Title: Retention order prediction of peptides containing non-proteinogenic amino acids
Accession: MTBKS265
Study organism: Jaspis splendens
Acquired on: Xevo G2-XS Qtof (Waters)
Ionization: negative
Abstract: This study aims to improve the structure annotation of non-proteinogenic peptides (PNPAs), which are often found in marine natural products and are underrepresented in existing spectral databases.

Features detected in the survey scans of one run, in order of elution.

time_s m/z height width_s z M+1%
213 116.928 4.1e2 2 - -
213 125.874 2.8e2 1 - -
213 145.929 2.9e2 2 - -
214 301.897 3.0e2 0 - -
214 353.846 4.0e2 0 - -
214 199.809 5.0e2 1 - -
215 199.803 2.8e2 1 - -
215 235.923 2.7e2 3 - -
215 299.051 4.5e2 1 - -
215 101.940 3.5e2 0 - -
215 102.952 2.7e2 1 - -
215 199.806 6.0e2 1 - -
215 160.843 3.0e2 2 - -
215 321.941 4.2e2 1 - -
215 302.889 4.1e2 1 - -
215 457.915 3.0e2 2 - -
215 179.028 5.0e2 1 - -
215 353.840 2.7e2 1 - -
216 165.018 3.9e2 2 - -
216 266.913 2.8e2 1 - -
216 235.928 2.7e2 2 - -
216 192.004 5.5e2 1 - -
216 199.810 5.7e2 1 - -
216 146.936 2.7e2 1 - -
216 407.960 5.5e2 1 - -
217 162.841 2.9e2 1 - -
217 91.006 4.6e2 1 - -
217 133.029 4.2e2 1 - -
217 276.945 4.0e2 1 - -
217 145.938 2.8e2 1 - -
217 192.009 3.1e2 2 - -
217 302.886 2.8e2 2 - -
217 125.873 3.2e2 1 - -
218 317.036 4.3e2 1 - -
218 321.953 4.2e2 2 - -
218 163.003 4.0e2 1 - -
218 116.931 3.7e2 1 - -
218 353.839 3.5e2 1 - -
218 145.931 3.7e2 2 - -
218 199.800 2.8e2 2 - -
218 199.805 5.4e2 3 - -
218 192.004 4.0e2 3 - -
218 121.031 3.2e2 2 - -
219 205.849 2.7e2 2 - -
219 160.843 3.5e2 2 - -
219 317.029 3.4e2 2 - -
220 235.926 2.8e2 2 - -
220 299.045 4.0e2 2 - -
221 299.051 4.6e2 3 - -
221 197.821 3.0e2 2 - -
221 116.928 4.1e2 2 - -
221 199.808 5.9e2 5 - -
221 195.820 3.5e2 1 - -
221 145.929 3.0e2 3 - -
222 146.938 2.9e2 1 - -
224 177.017 6.1e2 1 1 16
224 199.805 3.9e2 2 - -
224 127.869 2.7e2 1 - -
224 205.840 3.2e2 1 - -
224 299.050 5.7e2 2 - -
224 101.939 3.2e2 1 - -
224 235.930 3.8e2 2 - -
225 146.938 3.7e2 2 - -
225 195.808 5.2e2 1 - -
225 190.998 3.2e2 1 - -
226 195.816 5.6e2 1 - -
226 199.806 3.5e2 0 - -
226 177.020 5.0e2 2 - -
226 125.873 2.7e2 2 - -
226 299.046 4.9e2 3 - -
226 199.801 2.7e2 1 - -
227 145.086 3.1e2 1 - -
227 197.805 5.7e2 1 - -
227 235.930 4.3e2 2 - -
227 205.842 2.7e2 1 - -
227 127.871 3.0e2 1 - -
228 125.876 3.0e2 1 - -
228 416.077 3.3e2 1 - -
228 195.817 4.9e2 1 - -
229 197.818 4.5e2 1 - -
229 205.840 3.1e2 2 - -
229 102.948 3.4e2 1 - -
230 199.807 4.7e2 1 - -
230 101.940 3.1e2 0 - -
230 145.927 2.9e2 1 - -
230 417.083 5.6e2 1 - -
230 145.087 3.4e2 1 - -
230 195.810 6.5e2 1 - -
231 563.142 2.9e2 1 - -
231 195.819 3.8e2 1 - -
231 125.873 3.8e2 0 - -
231 145.930 3.4e2 3 - -
231 299.044 3.7e2 1 - -
231 127.871 3.0e2 1 - -
232 195.812 5.8e2 3 - -
232 199.802 4.5e2 2 - -
232 205.840 3.2e2 1 - -
232 145.936 2.9e2 1 - -
232 417.082 2.8e2 2 - -
233 195.808 5.4e2 1 - -
233 235.926 6.1e2 1 - -
233 299.047 5.3e2 1 - -
233 125.874 3.2e2 1 - -
233 199.806 2.7e2 1 - -
233 195.817 2.8e2 1 - -
234 357.128 3.0e2 1 - -
234 593.946 2.7e2 1 - -
234 461.074 3.2e2 1 - -
234 555.964 6.4e2 1 - -
234 116.929 4.3e2 2 - -
234 901.190 5.0e2 0 - -
234 577.032 3.1e2 2 - -
234 357.112 2.9e2 1 - -
234 299.044 3.1e2 0 - -
234 917.141 2.8e2 1 - -
234 197.814 2.7e2 1 - -
234 593.934 3.4e2 2 - -
235 555.973 5.1e2 1 - -
235 311.054 4.3e2 3 - -
235 900.174 3.6e2 1 - -
235 593.149 2.8e2 1 - -
235 901.180 5.3e2 1 - -
235 866.202 2.8e2 0 - -
235 1728.434 3.5e2 1 - -
235 116.925 3.1e2 1 - -
235 531.018 5.1e2 1 - -
235 901.210 4.4e2 1 1 55
235 457.562 4.3e2 1 2 54
235 1322.279 3.0e2 1 2 95
235 1296.804 3.9e2 1 - -
235 593.953 3.4e2 1 - -
235 1298.336 2.9e2 1 - -
235 863.706 3.3e2 1 - -
236 1080.768 5.3e2 1 - -
236 533.035 3.5e2 1 - -
236 457.551 2.8e2 1 - -
236 916.141 3.2e2 1 - -
236 458.073 2.8e2 1 - -
236 1511.370 4.3e2 2 - -
236 901.193 6.6e2 1 1 40
236 1080.783 4.6e2 1 - -
236 1512.871 3.4e2 1 - -
236 1512.370 5.3e2 1 - -
236 447.096 3.5e2 1 - -
236 917.105 2.8e2 1 - -
236 1296.854 6.4e2 1 - -
236 531.033 5.0e2 1 - -
236 576.010 3.1e2 1 - -
236 917.146 5.0e2 1 - -
236 591.932 3.2e2 1 - -
237 299.045 3.8e2 2 - -
237 116.932 3.7e2 1 - -
237 555.960 3.6e2 1 - -
237 1081.282 3.1e2 1 - -
237 458.060 4.1e2 1 - -
237 1080.788 3.6e2 1 - -
237 1348.229 3.1e2 0 - -
237 591.950 5.2e2 1 - -
237 311.060 4.9e2 2 - -
237 593.944 4.6e2 1 - -
237 555.970 4.2e2 1 1 53
237 533.033 3.3e2 1 - -
237 901.215 2.8e2 1 - -
238 1079.752 6.3e2 1 - -
238 1297.341 3.6e2 1 - -
238 901.177 2.8e2 2 1 87
238 902.195 2.7e2 1 - -
238 593.927 3.2e2 1 - -
238 531.015 4.2e2 1 - -
238 311.058 4.0e2 1 - -
238 555.971 3.8e2 1 - -
238 197.805 3.7e2 1 - -
238 591.941 4.5e2 2 1 55
238 557.965 3.1e2 1 - -
238 593.938 6.0e2 1 - -
238 457.553 2.9e2 1 - -
239 577.024 3.7e2 2 - -
239 195.807 2.9e2 1 - -
239 531.022 5.9e2 1 - -
239 434.120 2.9e2 1 - -
239 556.967 2.8e2 1 - -
240 195.817 5.2e2 1 - -
240 531.030 4.7e2 1 - -
240 593.936 3.2e2 1 - -
240 145.934 3.1e2 1 - -
240 299.041 3.0e2 1 - -
240 864.204 3.5e2 1 - -
240 235.928 3.6e2 1 - -
240 531.023 3.4e2 1 - -
240 146.938 2.8e2 1 - -
241 195.811 6.1e2 3 - -
241 531.033 2.7e2 1 - -
241 461.106 5.1e2 1 - -
241 195.815 3.5e2 1 - -
241 199.805 2.9e2 3 - -
242 101.943 2.9e2 1 - -
242 199.808 2.7e2 1 - -
242 195.813 4.2e2 2 - -
242 363.032 3.6e2 1 - -
243 473.915 3.6e2 1 - -
